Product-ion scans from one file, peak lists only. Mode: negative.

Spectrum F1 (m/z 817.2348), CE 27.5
strong (>30%): 109.0284 135.0442 137.0235 501.1195 655.1818
medium (5-30%): 67.0176 91.0540 93.0335 135.0081 153.0186 153.0547 159.0441 163.0028 175.0751 177.0549 187.0394 195.0657 211.0397 225.0553 227.0711 229.0503 273.0405 347.0923 391.0819 545.1458 637.1738 656.1850 817.2345
weak (<5%): 65.0383 91.0178 121.0284 123.0440 209.1176 303.1039 499.1386 502.1216

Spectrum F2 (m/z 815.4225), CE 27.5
strong (>30%): 171.1018 327.2175
medium (5-30%): 85.0282 121.0285 135.0442 203.1070 211.1334 325.1442 328.2209 487.1968
weak (<5%): 137.0960 189.0912 229.1439

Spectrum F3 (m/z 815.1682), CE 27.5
strong (>30%): 191.0555 267.0297 416.0538 417.0602 579.1145
medium (5-30%): 85.0281 93.0333 121.0286 148.0153 211.0396 223.0397 239.0346 251.0344 266.0215 279.0305 280.0377 295.0246 359.0547 371.0580 387.0526 388.0570 434.0645 580.1149 597.1248 623.1042 815.1685
weak (<5%): 59.0125 109.0285 199.0394 235.0396 240.0429 331.0601 343.0603 418.0659 435.0681 653.1138

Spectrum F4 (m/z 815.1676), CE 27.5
strong (>30%): 191.0555 416.0540 417.0610 579.1145
medium (5-30%): 59.0125 85.0282 93.0335 121.0285 146.0364 179.0706 223.0396 239.0349 266.0228 267.0298 279.0292 359.0563 371.0547 387.0511 434.0638 435.0710 580.1179 597.1251 623.1049 815.1679
weak (<5%): 71.0125 109.0286 148.0156 161.0590 211.0397 240.0409 280.0376 295.0255 343.0598 388.0600 461.0526 653.1149

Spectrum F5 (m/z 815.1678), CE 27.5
strong (>30%): 178.9978 191.0554 461.0528 623.1042
medium (5-30%): 59.0125 71.0126 85.0284 151.0028 252.0429 271.0236 279.0298 280.0374 281.0455 299.0199 307.0251 309.0400 624.1074
weak (<5%): 63.0226 65.0018 89.0233 107.0127 109.0283 169.0131 251.0345 253.0499 308.0308 351.0146 462.0602

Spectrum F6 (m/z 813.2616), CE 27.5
strong (>30%): 59.0125 109.0284 159.0443 269.0819
medium (5-30%): 71.0126 73.0282 89.0232 101.0233 113.0234 147.0443 161.0452
weak (<5%): 83.0128 85.0283 160.0477

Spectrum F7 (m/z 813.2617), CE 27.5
strong (>30%): 59.0125 109.0284 159.0443 269.0819
medium (5-30%): 71.0126 73.0282 101.0233 113.0234 147.0443
weak (<5%): 83.0126 85.0282 89.0233 160.0479 161.0447 357.0623

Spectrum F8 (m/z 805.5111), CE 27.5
strong (>30%): 293.2122
medium (5-30%): 195.1386 223.1333 253.0924 275.2015 294.2156
weak (<5%): 249.1103

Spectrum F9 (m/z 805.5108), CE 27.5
strong (>30%): 291.1967
medium (5-30%): 185.1177 277.2174 292.2000
weak (<5%): 121.1012

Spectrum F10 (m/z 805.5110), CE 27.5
strong (>30%): 291.1966
medium (5-30%): 121.1012 125.0961 185.1176 277.2174 292.2001

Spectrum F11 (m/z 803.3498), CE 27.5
strong (>30%): 59.0125 93.0334 135.0441 137.0236 327.2180
medium (5-30%): 60.0160 71.0125 85.0284 96.9589 109.0279 111.0442 117.8813 121.0288 147.0460 171.1017 173.0453 191.0553 191.0709 211.1336 227.0697 229.1442 281.0666 299.0195 300.6740 313.1074 592.5179 605.3535

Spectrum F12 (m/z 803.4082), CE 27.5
strong (>30%): 211.1333
medium (5-30%): 59.0125 71.0126 89.0231 101.0232 183.1382 397.1348
weak (<5%): 113.0232 125.0234 212.1371 379.1241 415.1455 609.2736

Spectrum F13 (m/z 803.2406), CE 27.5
strong (>30%): 59.0125
medium (5-30%): 71.0126 85.0283 101.0232 255.0661 267.0663 269.1030 285.0768
weak (<5%): 73.0282 113.0232 161.0447 191.0552 311.1134

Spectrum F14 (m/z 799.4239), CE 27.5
strong (>30%): 78.9578 201.1126 209.1178 241.0115 255.2327 799.4238
medium (5-30%): 75.0073 80.9639 96.9684 152.9950 781.4115
weak (<5%): 71.0124 79.9560 83.0489 94.9796 125.0960 127.1118 163.1115 164.9848 171.1017 223.0006 225.0065 227.1285 245.1386 259.0224 277.2177 709.3828 755.4086

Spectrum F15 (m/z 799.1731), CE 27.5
strong (>30%): 191.0554 400.0587 401.0661 563.1193
medium (5-30%): 59.0126 85.0283 93.0333 173.0448 223.0396 267.0304 315.0668 343.0609 344.0678 345.0756 371.0555 372.0635 373.0717 402.0703 419.0762 445.0532 564.1224 581.1307 607.1071
weak (<5%): 87.0076 235.0402 239.0347 241.0510 251.0356 269.0449 279.0307 327.0655 328.0734 418.0693 637.1200 799.1777

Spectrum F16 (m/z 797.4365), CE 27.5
strong (>30%): 80.9639 797.4359
medium (5-30%): 71.0126 78.9846 79.9561 94.9796 134.9748 148.9901 152.9850 164.9856 225.0066
weak (<5%): 78.9576 85.0280 122.9743 255.2322

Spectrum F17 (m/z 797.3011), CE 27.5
strong (>30%): 121.0284 575.2281 593.2390 779.2913 797.3024
medium (5-30%): 65.0020 93.0332 109.0282 149.0236 151.0029 175.0029 227.0347 229.0500 255.0665 269.0817 271.0244 271.0977 299.0197 300.0268 351.0512 353.0674 355.1185 373.1292 377.0652 405.0978 419.1133 420.1206 421.1297 425.1958 443.2077 504.0896 574.2211 576.2320 592.2313 594.2425 625.1911

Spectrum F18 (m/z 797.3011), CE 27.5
strong (>30%): 121.0284 575.2281 593.2390 779.2913 797.3024
medium (5-30%): 65.0020 93.0332 109.0282 149.0236 151.0029 175.0029 227.0347 229.0500 255.0665 269.0817 271.0244 271.0977 299.0197 300.0268 351.0512 353.0674 355.1185 373.1292 377.0652 405.0978 419.1133 420.1206 421.1297 425.1958 443.2077 504.0896 574.2211 576.2320 592.2313 594.2425 625.1911

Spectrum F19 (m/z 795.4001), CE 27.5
strong (>30%): 59.0125 141.0160
medium (5-30%): 255.2325 397.1353
weak (<5%): 337.2360 437.1296

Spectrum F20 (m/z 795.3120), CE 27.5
strong (>30%): 116.9274
medium (5-30%): 99.9246
weak (<5%): 116.9713 117.0182 117.9274

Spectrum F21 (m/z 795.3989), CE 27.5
strong (>30%): 59.0125 141.0161
medium (5-30%): 255.2326 337.2361 397.1351
weak (<5%): 71.0125 277.2172 437.1284

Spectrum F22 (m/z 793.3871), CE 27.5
strong (>30%): 116.9275
medium (5-30%): 73.0282 99.0076 99.9246 117.0182 117.9275
weak (<5%): 75.0075

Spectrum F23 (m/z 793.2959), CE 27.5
strong (>30%): 116.9275
medium (5-30%): 73.0282 99.9246 117.0183
weak (<5%): 99.0076 117.9275

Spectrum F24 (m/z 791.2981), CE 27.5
strong (>30%): 59.0125 73.0282
medium (5-30%): 71.0126 83.0126 85.0282 89.0231 101.0233 113.0234 149.0448 161.0444 403.1980
weak (<5%): 119.0340 143.0342 191.0549 221.0657 269.1028 401.1837

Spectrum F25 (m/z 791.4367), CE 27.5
strong (>30%): 96.9584 209.1180 277.2167 285.2905 294.1522

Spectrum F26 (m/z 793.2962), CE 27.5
strong (>30%): 116.9275
medium (5-30%): 99.9246 117.0182
weak (<5%): 73.0282 117.9276

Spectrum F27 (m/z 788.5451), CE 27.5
strong (>30%): 255.2327 293.2121 480.3093
medium (5-30%): 78.9577 183.1385 224.0690 256.2357 275.2019 294.2152 481.3135
weak (<5%): 195.1378 211.1330 223.1334

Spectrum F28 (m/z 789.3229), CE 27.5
strong (>30%): 96.9589
weak (<5%): 78.9578

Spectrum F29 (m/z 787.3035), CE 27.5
strong (>30%): 59.0125
medium (5-30%): 71.0126 73.0282 83.0127 85.0283 89.0230 101.0233 113.0233 119.0337 161.0447 191.0553 373.1857
weak (<5%): 87.0076 93.0335 96.9587 125.0234 135.0440 143.0345 149.0447 165.0551 173.0452 179.0549 331.1754

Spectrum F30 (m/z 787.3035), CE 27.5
strong (>30%): 59.0125
medium (5-30%): 71.0126 85.0283 89.0232 101.0232 113.0232 191.0555 331.1770 373.1867 683.3844
weak (<5%): 73.0282 93.0335 161.0449 701.3895

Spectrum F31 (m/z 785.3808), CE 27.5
strong (>30%): 537.3277
medium (5-30%): 59.0125 71.0126 73.0281 85.0282 101.0232 375.2744 519.3167 538.3312
weak (<5%): 89.0231 113.0234 191.0552 357.2638

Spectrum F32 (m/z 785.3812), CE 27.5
strong (>30%): 537.3278
medium (5-30%): 59.0126 71.0126 375.2750 519.3171 538.3315
weak (<5%): 85.0282 89.0232 101.0233 113.0235 191.0558 357.2649 579.3344

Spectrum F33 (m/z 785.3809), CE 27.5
strong (>30%): 537.3275
medium (5-30%): 59.0125 71.0125 89.0231 101.0232 375.2748 519.3174 538.3310
weak (<5%): 85.0282 113.0235 191.0558 357.2640 579.3354

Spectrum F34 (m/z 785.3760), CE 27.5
strong (>30%): 135.0442 315.1241
medium (5-30%): 91.0541 109.0284 121.0284 149.0597 161.0599 175.0757 179.0707 193.0860 289.1815 307.1919 325.2048 373.2031 391.2130 469.2437 623.3192 785.3770
weak (<5%): 59.0126 65.0384 71.0125 96.9590 125.0231 147.0440 148.0517 163.0757 191.0551 313.1800 316.1265 331.1912 355.1905

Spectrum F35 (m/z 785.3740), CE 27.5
strong (>30%): 135.0441 623.3223 785.3778
medium (5-30%): 91.0541 109.0284 121.0285 125.0963 175.0755 193.0864 201.1128 213.1127 307.1915 315.1241 477.1760 624.3262
weak (<5%): 59.0125 65.0383 136.0474 147.0440 148.0524 160.0522 163.0757 289.1813 297.1140 325.2024

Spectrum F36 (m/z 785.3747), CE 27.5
strong (>30%): 135.0441 623.3226
medium (5-30%): 91.0541 109.0284 121.0284 175.0759 193.0862 201.1125 213.1128 307.1909 315.1239 325.2013 624.3240 785.3745
weak (<5%): 65.0384 125.0959 136.0474 147.0443 163.0754 171.1013 191.0550 289.1800

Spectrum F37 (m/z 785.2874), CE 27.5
strong (>30%): 59.0125
medium (5-30%): 71.0126 101.0233 429.1764
weak (<5%): 85.0283 89.0232 191.0552 269.1035 311.1129 399.1665

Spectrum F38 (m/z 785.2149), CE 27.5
strong (>30%): 152.0105 431.1192
medium (5-30%): 71.0126 78.9579 89.0232 108.0205 109.0284 135.0445 153.0186 173.0449 179.0338 191.0559 315.0720 353.0879 432.1234
weak (<5%): 85.0285 93.0333 96.9684 133.0495 297.0610

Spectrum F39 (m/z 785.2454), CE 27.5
strong (>30%): 135.0442 359.0925 469.1292
medium (5-30%): 67.0176 91.0541 109.0284 121.0286 123.0441 153.0549 161.0235 175.0754 177.0548 227.0709 241.0503 293.0461 305.0815 357.0769 360.0956 470.1324 785.2453
weak (<5%): 65.0384 70.0014 96.9591 136.0476 191.0551 195.0655 211.0394 253.0502 307.0615 623.1915

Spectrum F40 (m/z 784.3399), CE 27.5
strong (>30%): 164.0709 206.0816
medium (5-30%): 58.0285 70.0286 147.0443 191.0553
weak (<5%): 69.8973 72.0078 207.0848

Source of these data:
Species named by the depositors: Morus alba
Mass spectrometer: Q Exactive
Title: Reference metabolome of Morus alba, several tissues, redundant spectra removed
